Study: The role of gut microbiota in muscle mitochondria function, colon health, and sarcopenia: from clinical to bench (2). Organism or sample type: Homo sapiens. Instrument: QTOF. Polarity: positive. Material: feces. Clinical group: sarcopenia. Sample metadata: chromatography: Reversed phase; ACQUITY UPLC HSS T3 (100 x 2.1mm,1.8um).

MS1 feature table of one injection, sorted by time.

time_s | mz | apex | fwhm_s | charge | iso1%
269 | 133.084 | 3.8e2 | 2 | - | -
269 | 147.098 | 3.5e2 | 2 | - | -
269 | 261.146 | 2.6e2 | 3 | - | -
270 | 782.473 | 1.3e3 | 4 | 2 | 88
270 | 304.120 | 1.1e3 | 4 | - | -
270 | 321.168 | 3.0e2 | 6 | - | -
270 | 784.950 | 1.2e3 | 4 | 2 | 83
270 | 306.264 | 8.5e2 | 3 | - | -
270 | 310.202 | 6.4e2 | 9 | - | -
270 | 446.258 | 4.8e2 | 3 | - | -
270 | 332.206 | 4.2e2 | 30 | - | -
270 | 107.967 | 3.4e2 | 4 | - | -
271 | 373.173 | 6.6e2 | 10 | - | -
271 | 175.028 | 3.6e2 | 16 | - | -
272 | 804.486 | 1.0e3 | 4 | 2 | 94
272 | 806.964 | 9.6e2 | 5 | 2 | 80
272 | 333.181 | 7.2e2 | 6 | - | -
272 | 227.127 | 4.5e2 | 13 | - | -
272 | 543.988 | 4.3e2 | 3 | - | -
272 | 592.320 | 2.8e2 | 6 | - | -
273 | 367.208 | 5.4e2 | 11 | - | -
273 | 197.117 | 4.8e2 | 11 | - | -
273 | 297.168 | 4.4e2 | 10 | - | -
273 | 325.199 | 4.3e2 | 9 | - | -
273 | 309.206 | 6.5e2 | 11 | - | -
273 | 323.185 | 4.6e2 | 60 | - | -
273 | 197.153 | 3.9e2 | 9 | - | -
273 | 193.122 | 3.9e2 | 5 | - | -
273 | 113.060 | 3.9e2 | 11 | - | -
273 | 127.075 | 3.8e2 | 6 | - | -
273 | 311.146 | 3.2e2 | 3 | - | -
273 | 291.196 | 3.0e2 | 4 | - | -
274 | 828.977 | 7.0e2 | 3 | 2 | 84
274 | 95.085 | 4.7e2 | 11 | - | -
274 | 267.158 | 4.6e2 | 10 | - | -
274 | 262.981 | 4.3e2 | 8 | - | -
274 | 225.148 | 3.9e2 | 10 | - | -
274 | 309.167 | 3.8e2 | 20 | - | -
274 | 338.161 | 3.7e2 | 4 | - | -
274 | 167.106 | 3.0e2 | 3 | - | -
